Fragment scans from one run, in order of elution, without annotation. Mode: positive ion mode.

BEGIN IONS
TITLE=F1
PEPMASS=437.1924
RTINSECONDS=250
120.0822 128
129.1015 87
131.0485 86
190.0662 87
207.0911 999
208.0962 185
213.1615 100
235.1018 188
253.0862 87
437.1882 103
END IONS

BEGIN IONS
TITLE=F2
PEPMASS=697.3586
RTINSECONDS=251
120.0800 80
155.0661 160
169.1289 88
179.1112 83
182.0800 94
243.1330 96
267.1505 88
360.1826 89
694.3352 93
697.3605 999
END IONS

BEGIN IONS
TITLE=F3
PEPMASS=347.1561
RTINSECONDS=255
148.0732 339
168.1042 255
204.0668 437
205.0639 313
228.1031 334
241.0822 265
283.1068 345
317.0295 370
329.1129 345
347.1577 999
END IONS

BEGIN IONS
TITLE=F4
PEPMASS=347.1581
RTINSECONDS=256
107.0513 311
147.0386 348
173.0981 334
204.0618 706
213.0987 307
283.1043 290
302.1787 280
311.1049 391
329.1091 264
347.1577 999
END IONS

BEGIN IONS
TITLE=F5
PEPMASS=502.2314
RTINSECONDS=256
159.0580 162
160.0442 183
164.0684 286
180.1054 181
182.0815 243
208.0950 182
229.1531 999
230.1567 217
309.1431 516
326.1160 210
END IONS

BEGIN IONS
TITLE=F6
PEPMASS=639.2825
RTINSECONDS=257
156.0725 84
164.0695 88
182.0813 98
188.0696 70
311.1393 90
415.2154 148
452.2219 74
491.2133 74
565.2522 109
639.2809 999
END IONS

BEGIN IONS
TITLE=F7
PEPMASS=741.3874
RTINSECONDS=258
129.0989 115
141.0556 90
155.0708 84
156.0721 104
178.1024 91
182.0787 84
315.1320 89
721.3524 95
739.3439 92
741.3843 999
END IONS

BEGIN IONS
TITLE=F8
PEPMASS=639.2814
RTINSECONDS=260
155.0727 256
182.0786 244
311.1364 412
312.1401 256
313.1445 297
337.1133 386
339.1345 240
452.2177 656
479.2023 259
639.2817 999
END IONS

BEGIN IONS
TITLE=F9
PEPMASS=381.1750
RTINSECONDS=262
95.0879 343
120.0828 999
130.0643 331
155.0686 500
174.0967 398
180.1011 460
183.1503 398
204.0998 343
238.0497 396
274.1233 317
END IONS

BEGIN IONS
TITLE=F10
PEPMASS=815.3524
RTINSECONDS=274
155.0683 202
180.1003 68
182.0774 67
199.0952 63
227.1788 69
421.1676 55
487.2392 52
797.3293 57
798.3536 59
815.3500 999
END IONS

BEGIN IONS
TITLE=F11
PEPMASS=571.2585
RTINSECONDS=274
95.0507 245
120.0782 285
129.1021 245
141.0522 236
151.0401 240
155.0699 999
156.0732 311
229.1566 386
474.3607 358
569.3024 271
END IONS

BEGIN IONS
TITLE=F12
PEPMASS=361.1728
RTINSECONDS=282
103.0537 300
110.0724 281
133.0617 281
135.0741 256
137.0581 714
160.0747 300
183.1145 270
204.0632 935
220.1333 341
361.1706 999
END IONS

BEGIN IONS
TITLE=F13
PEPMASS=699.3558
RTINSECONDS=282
173.0851 249
180.1021 213
182.0810 215
233.1642 182
237.1263 228
261.1543 242
329.1608 205
361.1748 999
418.1962 211
697.3201 723
END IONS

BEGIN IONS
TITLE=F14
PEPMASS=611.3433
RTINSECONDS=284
164.0705 497
166.0902 327
180.1036 528
182.0791 734
344.1717 999
345.1785 555
470.2678 354
486.2563 329
609.3242 350
611.3382 636
END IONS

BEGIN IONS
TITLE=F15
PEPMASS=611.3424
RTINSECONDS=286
343.1644 619
344.1709 657
345.1806 883
346.1826 259
470.2636 812
471.2709 271
486.2597 585
487.2610 188
609.3275 229
611.3441 999
END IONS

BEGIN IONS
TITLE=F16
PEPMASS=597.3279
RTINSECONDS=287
180.0990 184
183.1534 93
292.0963 999
303.1638 93
345.1802 385
470.2680 414
471.2650 118
472.2455 643
473.2519 214
597.3269 612
END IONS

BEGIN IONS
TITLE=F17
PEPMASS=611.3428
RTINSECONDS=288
343.1633 753
344.1716 970
345.1786 999
346.1824 222
470.2635 749
471.2649 210
486.2574 582
487.2620 190
609.3271 334
611.3421 993
END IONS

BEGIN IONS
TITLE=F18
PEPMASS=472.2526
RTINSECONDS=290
159.0939 137
166.0876 152
207.0896 230
208.0932 148
223.0835 291
251.0871 125
288.1501 129
347.1698 999
348.1707 334
472.2501 324
END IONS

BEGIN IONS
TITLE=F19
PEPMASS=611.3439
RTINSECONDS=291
166.0853 139
180.1009 107
345.1801 910
346.1832 210
470.2641 999
471.2661 351
472.2713 82
486.2588 644
487.2628 241
611.3419 789
END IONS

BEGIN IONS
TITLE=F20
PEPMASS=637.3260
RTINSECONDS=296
343.1664 403
344.1748 999
345.1769 218
346.1791 29
468.2478 21
469.2568 146
470.2605 55
512.2398 106
513.2418 36
637.3251 308
END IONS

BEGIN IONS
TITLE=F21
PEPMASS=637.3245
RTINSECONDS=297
343.1650 338
344.1734 999
345.1760 219
346.1773 30
469.2573 150
470.2623 51
510.2220 33
512.2380 111
513.2404 33
637.3235 219
END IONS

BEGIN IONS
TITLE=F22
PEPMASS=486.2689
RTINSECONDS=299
138.0904 97
168.0656 80
180.1021 105
343.1732 78
345.1437 273
349.1388 118
359.1974 110
361.1859 999
362.1883 250
486.2711 182
END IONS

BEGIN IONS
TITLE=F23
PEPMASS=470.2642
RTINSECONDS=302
110.0721 148
156.0779 186
166.0849 252
180.1005 150
344.1714 355
345.1793 999
346.1280 529
346.1816 253
347.1310 168
470.2657 414
END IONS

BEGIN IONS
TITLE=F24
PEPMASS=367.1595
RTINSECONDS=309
141.0472 820
165.0504 999
210.1210 960
229.1490 835
243.0723 976
251.1462 929
269.1422 991
277.0950 960
315.1567 843
349.2075 960
END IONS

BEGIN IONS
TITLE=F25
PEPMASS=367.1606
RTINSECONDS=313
130.0650 564
155.0715 626
180.1005 576
206.1514 689
209.1348 581
257.0636 666
278.1091 598
334.1996 954
338.1353 609
352.2105 999
END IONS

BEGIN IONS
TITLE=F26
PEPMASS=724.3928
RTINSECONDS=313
139.0383 43
180.1022 109
307.1297 52
473.2161 53
474.2238 390
475.2264 99
599.3070 604
600.3096 261
722.3793 59
724.3929 999
END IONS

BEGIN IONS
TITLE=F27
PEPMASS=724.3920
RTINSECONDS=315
155.0674 36
168.1059 40
180.1028 64
307.1291 50
474.2220 319
475.2252 123
599.3060 672
600.3080 261
601.3146 39
724.3923 999
END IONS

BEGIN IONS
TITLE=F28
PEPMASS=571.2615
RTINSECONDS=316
95.0516 361
99.0425 300
127.0369 323
133.0676 330
137.0560 323
155.0709 732
180.0977 999
181.1047 379
229.1532 359
569.1298 308
END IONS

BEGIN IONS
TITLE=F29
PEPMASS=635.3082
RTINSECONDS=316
343.1284 343
344.1324 82
450.2014 25
492.2126 24
510.2234 999
511.2251 333
512.2295 69
635.3078 318
END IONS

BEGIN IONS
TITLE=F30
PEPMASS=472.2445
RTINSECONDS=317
124.0748 29
168.0644 58
180.1013 999
181.1046 140
303.1698 185
304.1712 28
347.1594 213
348.1610 40
469.1624 31
470.1591 36
END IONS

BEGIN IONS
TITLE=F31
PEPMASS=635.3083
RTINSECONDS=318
155.0717 81
180.1026 121
343.1306 372
344.1320 72
344.1684 89
510.2234 999
511.2285 339
512.2329 95
513.2353 75
635.3085 271
END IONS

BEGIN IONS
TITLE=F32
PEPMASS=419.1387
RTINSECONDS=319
180.1033 248
189.0714 201
207.0887 540
228.1019 154
271.1735 165
278.1379 163
295.1447 999
296.1403 239
357.2101 165
404.1996 237
END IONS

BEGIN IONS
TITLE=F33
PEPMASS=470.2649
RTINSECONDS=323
124.0764 55
168.0656 129
168.1026 93
180.1016 999
181.1048 76
207.0907 82
303.1691 179
347.1586 170
390.1854 45
468.1617 138
END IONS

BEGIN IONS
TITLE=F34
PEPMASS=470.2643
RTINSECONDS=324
124.0770 75
168.0657 101
168.1011 89
180.1013 999
181.1033 112
207.0848 61
258.1427 39
303.1714 85
347.1575 171
468.1604 99
END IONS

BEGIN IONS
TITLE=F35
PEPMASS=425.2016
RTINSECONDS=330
168.1040 199
174.1374 216
180.1021 434
189.0741 220
206.0826 246
207.0875 999
266.1698 207
408.2635 224
423.2120 229
423.2787 303
END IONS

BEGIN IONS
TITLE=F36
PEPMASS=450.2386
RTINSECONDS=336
126.0886 67
180.1029 64
207.0905 106
310.1276 89
325.1532 999
326.1569 217
327.1344 87
430.3312 247
431.3330 129
450.2377 129
END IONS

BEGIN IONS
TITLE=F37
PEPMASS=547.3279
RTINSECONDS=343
271.1415 88
272.1513 372
273.1540 66
297.1575 386
298.1667 999
299.1699 252
420.2276 74
422.2437 589
423.2462 317
547.3280 487
END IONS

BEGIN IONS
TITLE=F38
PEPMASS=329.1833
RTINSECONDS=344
91.0555 132
107.0500 105
148.0727 217
163.1167 118
173.0670 112
191.0308 115
204.0998 155
206.1173 223
257.1702 124
329.1826 999
END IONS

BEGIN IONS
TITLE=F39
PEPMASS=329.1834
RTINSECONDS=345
107.0504 70
122.0979 78
133.0663 140
148.0749 72
149.0593 54
149.0739 63
182.1149 61
204.0987 68
256.0846 53
329.1842 999
END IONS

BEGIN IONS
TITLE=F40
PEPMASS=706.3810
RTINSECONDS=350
155.0690 55
180.1005 99
289.1208 74
305.1873 56
343.1658 70
431.1880 54
439.1814 126
581.2980 170
582.3034 86
706.3819 999
END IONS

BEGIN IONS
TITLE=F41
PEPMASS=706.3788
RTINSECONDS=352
155.0691 179
156.0679 105
180.0997 252
257.1247 104
345.1378 119
443.1775 126
581.2955 158
703.3232 105
704.2987 109
706.3823 999
END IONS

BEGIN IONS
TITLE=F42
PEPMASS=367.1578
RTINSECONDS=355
138.0942 763
155.0674 961
162.0935 824
169.1046 770
180.0995 839
213.0840 954
238.1125 999
308.1315 870
324.2406 824
365.1934 915
END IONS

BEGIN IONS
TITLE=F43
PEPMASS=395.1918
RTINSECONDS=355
155.0692 131
165.1013 55
166.0824 70
193.0967 80
200.1066 61
213.1055 49
257.1011 59
272.1275 999
273.1313 115
393.2298 69
END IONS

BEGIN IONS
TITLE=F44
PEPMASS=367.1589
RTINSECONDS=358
120.0832 999
126.0921 814
145.0300 991
163.0721 705
169.0524 831
180.0989 974
216.1983 982
225.0810 890
256.0621 915
352.2440 848
END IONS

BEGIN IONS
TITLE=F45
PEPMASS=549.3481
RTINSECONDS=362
227.1539 24
285.1596 21
299.1770 637
300.1854 999
301.1872 236
302.1893 30
424.2605 145
425.2679 238
426.2719 76
549.3469 345
END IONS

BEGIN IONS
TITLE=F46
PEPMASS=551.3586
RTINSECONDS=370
299.1740 365
300.1813 775
301.1891 700
302.1904 165
424.2606 113
425.2645 173
426.2753 999
427.2749 348
549.3502 238
551.3585 623
END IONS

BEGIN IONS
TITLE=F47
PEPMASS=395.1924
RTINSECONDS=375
99.0429 237
120.0791 210
133.0989 214
137.0601 201
144.0770 237
155.0709 999
186.1395 222
222.1566 197
235.1307 243
246.1599 381
END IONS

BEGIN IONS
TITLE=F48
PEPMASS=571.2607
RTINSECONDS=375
99.0457 289
155.0692 999
168.0995 198
173.0817 415
180.0988 295
213.1268 245
266.1389 211
303.1548 187
557.2805 213
571.2674 172
END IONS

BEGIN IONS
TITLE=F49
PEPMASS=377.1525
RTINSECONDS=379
159.0814 168
191.0767 163
192.0797 999
193.0801 199
207.0901 361
208.0947 108
236.0703 152
258.1029 243
259.0900 145
377.1473 238
END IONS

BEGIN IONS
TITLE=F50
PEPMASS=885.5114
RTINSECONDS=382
155.0713 281
180.1023 212
343.1646 412
456.2523 127
468.2503 560
469.2514 139
593.3317 581
594.3331 231
760.4319 352
885.5139 999
END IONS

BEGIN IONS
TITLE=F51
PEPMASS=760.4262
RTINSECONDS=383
155.0690 282
180.1013 126
343.1642 999
343.2248 67
344.1670 191
456.2431 127
468.2517 296
469.2521 219
472.2430 74
760.4271 290
END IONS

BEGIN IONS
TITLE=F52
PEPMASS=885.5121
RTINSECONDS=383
155.0703 743
180.1006 299
343.1626 959
468.2499 729
593.3315 326
594.3414 225
759.4290 202
760.4251 342
761.4327 256
885.5095 999
END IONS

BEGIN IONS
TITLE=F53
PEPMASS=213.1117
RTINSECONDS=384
122.0473 244
128.0146 199
142.0267 255
160.0444 281
165.0679 332
166.0720 397
171.0677 341
190.0665 304
192.0781 999
193.0891 385
END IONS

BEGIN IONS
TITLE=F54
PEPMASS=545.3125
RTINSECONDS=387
126.0902 191
180.1003 218
286.1415 160
303.1741 161
404.1931 296
420.2248 331
421.2305 363
422.2395 195
543.3427 154
545.3127 999
END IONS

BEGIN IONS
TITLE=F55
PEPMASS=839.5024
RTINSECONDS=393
155.0692 372
180.1017 369
194.1170 321
298.1650 243
422.2443 606
547.3260 999
548.3331 377
589.3320 242
715.4279 229
839.5090 911
END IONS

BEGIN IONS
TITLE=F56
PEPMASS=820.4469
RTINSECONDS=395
129.1011 88
155.0691 314
157.0835 103
173.0816 125
180.1028 133
199.0974 91
235.1071 98
368.1864 212
776.4821 92
820.4485 999
END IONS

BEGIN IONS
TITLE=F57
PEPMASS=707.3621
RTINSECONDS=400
290.1006 154
397.1773 125
439.1833 143
457.1968 200
470.2633 144
564.2714 131
582.2781 353
583.2805 135
595.3502 126
707.3648 999
END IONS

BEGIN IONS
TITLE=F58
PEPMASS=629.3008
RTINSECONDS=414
141.0555 225
150.0915 274
155.0708 260
180.0999 999
181.0424 229
181.1032 239
192.0998 630
193.1031 222
210.1094 377
335.1389 251
END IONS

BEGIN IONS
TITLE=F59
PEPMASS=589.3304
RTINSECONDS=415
148.0717 379
180.0980 285
202.0836 999
203.0882 206
285.1620 210
327.1657 686
328.1694 259
464.1356 193
466.2334 398
589.3333 289
END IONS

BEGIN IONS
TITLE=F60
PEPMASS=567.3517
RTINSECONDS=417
180.1007 999
207.0895 150
237.1087 86
298.1272 97
305.1802 107
430.3375 79
440.2595 87
482.2257 84
564.3630 121
565.3801 129
END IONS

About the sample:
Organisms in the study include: Homo sapiens, Rattus norvegicus
Mass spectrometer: maXis
Preparation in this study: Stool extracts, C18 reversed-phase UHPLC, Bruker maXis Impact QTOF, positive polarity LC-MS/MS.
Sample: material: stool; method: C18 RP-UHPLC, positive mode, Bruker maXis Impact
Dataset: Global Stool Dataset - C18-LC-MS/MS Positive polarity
